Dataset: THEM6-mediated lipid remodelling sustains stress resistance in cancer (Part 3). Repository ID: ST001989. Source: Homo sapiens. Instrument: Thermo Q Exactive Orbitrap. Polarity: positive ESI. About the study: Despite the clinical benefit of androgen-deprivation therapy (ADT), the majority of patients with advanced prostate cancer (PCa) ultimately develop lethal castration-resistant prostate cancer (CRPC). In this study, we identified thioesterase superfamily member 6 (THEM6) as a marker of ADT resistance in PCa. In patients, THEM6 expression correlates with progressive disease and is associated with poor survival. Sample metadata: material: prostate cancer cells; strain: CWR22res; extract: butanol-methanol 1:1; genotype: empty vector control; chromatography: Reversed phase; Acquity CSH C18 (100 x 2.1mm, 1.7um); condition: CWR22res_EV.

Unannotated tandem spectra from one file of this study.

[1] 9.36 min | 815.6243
- abundant, > 33 %: 184.0723, 185.0764
- less abundant, 8–33 %: 83.0557, 186.0782, 220.2233, 229.1533, 288.3400, 294.3305, 338.0867

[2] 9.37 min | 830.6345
- abundant, > 33 %: 184.0729
- less abundant, 8–33 %: 70.0643, 131.0418, 501.3085, 786.5933

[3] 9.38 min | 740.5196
- abundant, > 33 %: 164.0081, 599.5001, 697.4750, 740.5112
- less abundant, 8–33 %: 95.1093, 120.9659, 200.1141, 317.0411, 577.5116

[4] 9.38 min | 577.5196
- abundant, > 33 %: 51.0485, 57.9751, 210.2134, 501.4249

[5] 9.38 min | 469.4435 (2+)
- abundant, > 33 %: 326.2919, 341.3521, 469.4391
- less abundant, 8–33 %: 70.8244, 89.3827, 91.2952, 120.3337, 125.1522, 283.8028, 557.8971

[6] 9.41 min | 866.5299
- abundant, > 33 %: 627.5336
- less abundant, 8–33 %: 341.3039
- low abundance, ≤ 8 %: 61.0071, 140.8989, 161.0976, 203.1793, 229.0882, 320.2766, 353.8149, 595.1021

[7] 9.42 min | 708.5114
- abundant, > 33 %: 310.9155, 496.0198, 551.3233, 562.4701, 607.3877, 663.4510
- less abundant, 8–33 %: 57.9809, 70.0366

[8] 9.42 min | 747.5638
- abundant, > 33 %: 184.0724, 606.5423
- less abundant, 8–33 %: 185.0775, 344.2514, 604.5333, 605.5401
- low abundance, ≤ 8 %: 131.0436

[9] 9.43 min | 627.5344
- abundant, > 33 %: 54.9098, 101.8885, 110.0404, 341.3489

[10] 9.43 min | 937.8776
- abundant, > 33 %: 341.3513, 651.5776, 719.0477, 815.9350
- less abundant, 8–33 %: 65.9103, 97.0004, 108.9107, 126.0639, 130.8224, 274.2145, 444.4511, 491.0776, 507.0193, 626.6146, 642.2741

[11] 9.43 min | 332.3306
- abundant, > 33 %: 332.3297
- less abundant, 8–33 %: 149.0589
- low abundance, ≤ 8 %: 80.9228, 115.8422, 292.0217, 303.7457, 313.1301

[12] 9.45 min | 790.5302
- abundant, > 33 %: 605.5491
- less abundant, 8–33 %: 164.0077, 184.0727, 649.5143, 747.4922, 790.5319
- low abundance, ≤ 8 %: 120.9657, 341.3031

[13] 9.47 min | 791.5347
- abundant, > 33 %: 606.5515
- less abundant, 8–33 %: 164.0079, 184.0727, 605.5443, 650.5151, 791.5325
- low abundance, ≤ 8 %: 120.9651, 183.9400, 185.2316, 212.8580, 350.3123, 515.7617, 702.5767, 732.0168, 748.4860, 778.1710

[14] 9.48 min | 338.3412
- abundant, > 33 %: 142.9472
- less abundant, 8–33 %: 57.2066, 57.8673, 62.1060, 63.1596, 67.8316, 91.2925, 124.3230, 316.5403

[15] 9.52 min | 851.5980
- abundant, > 33 %: 71.0855, 184.0737, 208.9907, 314.2889, 502.9481, 591.5673

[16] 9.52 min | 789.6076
- abundant, > 33 %: 184.0727
- less abundant, 8–33 %: 185.0765, 186.0775
- low abundance, ≤ 8 %: 172.8092, 173.9816, 366.9139, 603.5311

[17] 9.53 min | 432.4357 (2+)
- abundant, > 33 %: 432.4344
- less abundant, 8–33 %: 64.1016, 66.7329, 78.8518, 80.7253, 91.2922, 116.2945, 119.0842, 129.3948, 268.2997, 269.3226, 314.3281, 332.4581

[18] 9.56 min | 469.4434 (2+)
- abundant, > 33 %: 341.3513
- less abundant, 8–33 %: 74.8301, 81.9399, 84.1057, 91.2929, 98.2591, 116.0471, 136.3619, 191.2353, 269.1545, 326.2915, 469.4449, 740.4398, 856.3641

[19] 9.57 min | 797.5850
- abundant, > 33 %: 184.0728
- less abundant, 8–33 %: 185.0765

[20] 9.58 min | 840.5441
- abundant, > 33 %: 184.0729, 683.4938, 742.5757
- less abundant, 8–33 %: 66.0091, 185.0762, 336.6653, 445.7979, 578.4814, 612.7908

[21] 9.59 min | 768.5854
- abundant, > 33 %: 627.5319
- less abundant, 8–33 %: 184.0729, 341.3033, 709.5066, 768.5878
- low abundance, ≤ 8 %: 81.0694, 86.0962, 203.1789, 563.5370

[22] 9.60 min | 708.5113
- abundant, > 33 %: 95.9009, 143.1879, 218.9418, 551.3254, 607.3891, 663.4518

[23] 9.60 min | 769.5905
- abundant, > 33 %: 628.5350
- less abundant, 8–33 %: 146.9808, 184.0726, 285.9198, 341.3042, 342.3063, 710.5108, 769.5837
- low abundance, ≤ 8 %: 109.0636, 160.8625, 508.4216

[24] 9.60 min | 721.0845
- abundant, > 33 %: 184.0727
- less abundant, 8–33 %: 185.0762

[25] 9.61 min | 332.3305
- abundant, > 33 %: 332.3299
- less abundant, 8–33 %: 149.0589
- low abundance, ≤ 8 %: 188.0424, 259.1880

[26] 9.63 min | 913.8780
- abundant, > 33 %: 127.8891, 137.8436, 246.8831, 341.3531, 362.9138, 544.4517, 591.5724, 627.5764, 628.8259

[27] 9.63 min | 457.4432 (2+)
- abundant, > 33 %: 341.3521, 457.4397
- less abundant, 8–33 %: 84.8582, 91.2935, 215.6661, 314.2950, 330.6099, 357.9448

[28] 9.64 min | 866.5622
- abundant, > 33 %: 768.5874
- less abundant, 8–33 %: 151.9714, 434.1105, 497.4452, 501.5637, 709.5076, 710.3740, 720.3499

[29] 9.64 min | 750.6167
- abundant, > 33 %: 184.0726, 185.0766, 186.0765
- less abundant, 8–33 %: 187.0792, 750.6132
- low abundance, ≤ 8 %: 67.9928, 96.9239, 145.8877, 149.8665, 159.0843, 258.1774, 289.1642, 514.6555, 596.0095

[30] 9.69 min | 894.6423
- abundant, > 33 %: 407.0304, 617.5768
- less abundant, 8–33 %: 65.9561, 75.0700

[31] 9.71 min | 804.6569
- abundant, > 33 %: 184.0729, 619.5627
- less abundant, 8–33 %: 112.9357, 192.0185, 286.1114, 321.7931, 380.6589, 408.2663, 641.2239, 655.9840

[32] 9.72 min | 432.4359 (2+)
- abundant, > 33 %: 432.4353
- less abundant, 8–33 %: 77.5272, 77.7134, 77.8410, 80.3480, 91.2926, 94.9188, 129.5220, 310.2723, 314.3295, 341.3479, 430.5706, 439.1649, 477.2283, 638.4026

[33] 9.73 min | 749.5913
- abundant, > 33 %: 184.0727, 185.0764, 313.2725
- less abundant, 8–33 %: 186.0771, 314.2757, 552.5060
- low abundance, ≤ 8 %: 551.5000

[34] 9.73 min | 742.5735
- abundant, > 33 %: 82.0997, 114.0804, 158.9983, 189.9285, 228.0307, 318.8476, 542.8292, 711.0172, 742.5644

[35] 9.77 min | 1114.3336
- abundant, > 33 %: 91.2912, 178.0809, 408.7657, 594.0848

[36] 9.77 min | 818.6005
- abundant, > 33 %: 86.0959, 96.0896, 184.0730, 457.1597, 467.0028, 669.5478, 759.5235
- less abundant, 8–33 %: 126.9957

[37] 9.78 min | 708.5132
- abundant, > 33 %: 111.0588, 120.9658, 198.8219, 218.9440, 224.0800, 551.3224, 607.3912, 663.4553
- less abundant, 8–33 %: 71.9679

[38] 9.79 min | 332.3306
- abundant, > 33 %: 332.3300
- less abundant, 8–33 %: 149.0591
- low abundance, ≤ 8 %: 51.0178, 91.0542, 138.0837, 203.1272, 240.2702, 248.8138

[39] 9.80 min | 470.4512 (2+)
- abundant, > 33 %: 341.3503, 470.4510
- less abundant, 8–33 %: 69.0969, 83.8450, 91.2905, 177.4409, 327.3007, 405.3628, 424.0068, 610.9103

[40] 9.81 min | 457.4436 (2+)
- abundant, > 33 %: 341.3511, 457.4396
- less abundant, 8–33 %: 65.8261, 66.9378, 75.1396, 81.0696, 91.2943, 120.7247, 124.3943, 217.5641, 268.2988, 269.2248, 279.2556, 314.2935, 314.3278, 314.7977, 360.2868, 448.4357, 505.7310, 573.5359

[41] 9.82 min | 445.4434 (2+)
- abundant, > 33 %: 445.4417
- less abundant, 8–33 %: 91.2919, 336.2895, 341.3487, 554.5937, 564.9987, 606.3736, 616.4774

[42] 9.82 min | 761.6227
- abundant, > 33 %: 184.0727
- less abundant, 8–33 %: 185.0761

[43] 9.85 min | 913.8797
- abundant, > 33 %: 341.3517, 627.5801, 842.0727, 864.6520
- less abundant, 8–33 %: 150.9618, 198.2157, 359.9156, 603.7465

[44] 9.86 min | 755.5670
- abundant, > 33 %: 362.2763, 363.2783, 393.2936, 686.2335
- less abundant, 8–33 %: 83.0713, 178.7896, 365.1418, 472.4413, 497.0860

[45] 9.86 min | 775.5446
- abundant, > 33 %: 184.0729
- less abundant, 8–33 %: 185.0763
- low abundance, ≤ 8 %: 186.0779, 732.4946

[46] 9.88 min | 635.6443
- abundant, > 33 %: 635.6439
- low abundance, ≤ 8 %: 136.9785, 194.9799, 203.2441, 324.0386, 355.2189, 438.3591

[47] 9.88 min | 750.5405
- abundant, > 33 %: 164.0079, 184.0726, 216.7664, 453.5170, 511.7706, 707.4913, 750.5323
- less abundant, 8–33 %: 62.0597, 71.9541, 232.7584, 332.2190

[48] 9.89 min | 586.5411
- abundant, > 33 %: 114.8540, 132.9289, 195.9770, 245.9243, 247.8974

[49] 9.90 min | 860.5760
- abundant, > 33 %: 184.0729
- less abundant, 8–33 %: 150.9861, 222.2745, 246.8240, 427.8034, 457.3193, 470.4034, 523.5640, 674.1295, 762.5908

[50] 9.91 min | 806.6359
- abundant, > 33 %: 184.0727
- less abundant, 8–33 %: 527.7429, 762.5895
- low abundance, ≤ 8 %: 67.0042, 124.9078, 148.0370

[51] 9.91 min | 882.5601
- abundant, > 33 %: 784.5774
- less abundant, 8–33 %: 146.9825, 166.8533, 167.8823, 174.1864, 177.0070, 215.8456, 249.7546, 273.7312, 516.0645, 553.9915, 605.5804, 725.4965, 828.4603, 846.9796

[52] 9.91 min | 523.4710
- abundant, > 33 %: 59.9721, 62.9516, 93.0524, 95.0865, 267.0609, 480.2962, 503.0401, 523.4720

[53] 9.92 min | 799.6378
- abundant, > 33 %: 184.0728
- less abundant, 8–33 %: 185.0759
- low abundance, ≤ 8 %: 120.9286, 557.7804, 766.0368

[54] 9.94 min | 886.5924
- abundant, > 33 %: 184.0727
- less abundant, 8–33 %: 788.6143
- low abundance, ≤ 8 %: 116.1377, 159.9034, 183.0871, 185.8466, 187.1452, 188.1345, 658.7618, 831.7129

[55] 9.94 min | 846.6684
- abundant, > 33 %: 184.0726
- less abundant, 8–33 %: 65.9615, 262.7303, 327.2926, 627.0318, 788.6171
- low abundance, ≤ 8 %: 259.0896

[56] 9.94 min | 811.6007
- abundant, > 33 %: 146.9813, 184.0727, 628.5337, 752.5194, 811.6022
- less abundant, 8–33 %: 86.0962, 107.9585, 185.0756, 252.3128, 361.8989, 450.2203, 475.3488, 606.5502, 700.9548, 709.9255, 765.3375

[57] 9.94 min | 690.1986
- abundant, > 33 %: 327.2875
- less abundant, 8–33 %: 56.0569, 171.8544, 262.1901, 295.0073, 346.8466, 363.0232, 364.2614, 433.0814, 435.0776, 441.4394, 572.8313

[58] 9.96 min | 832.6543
- abundant, > 33 %: 184.0727
- less abundant, 8–33 %: 788.6107
- low abundance, ≤ 8 %: 66.8910, 123.9579, 157.8048, 158.0448, 235.2309, 255.7349, 473.2280

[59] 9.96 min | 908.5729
- abundant, > 33 %: 751.5208, 810.5953
- less abundant, 8–33 %: 78.9648, 104.0901, 121.8450, 146.9818, 268.2640, 413.6622, 417.8672, 440.5085, 579.1544, 627.5241, 731.7656, 787.7080, 792.0869, 869.7171

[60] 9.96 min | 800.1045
- abundant, > 33 %: 184.0727
- less abundant, 8–33 %: 146.9820
- low abundance, ≤ 8 %: 86.0962, 185.0765
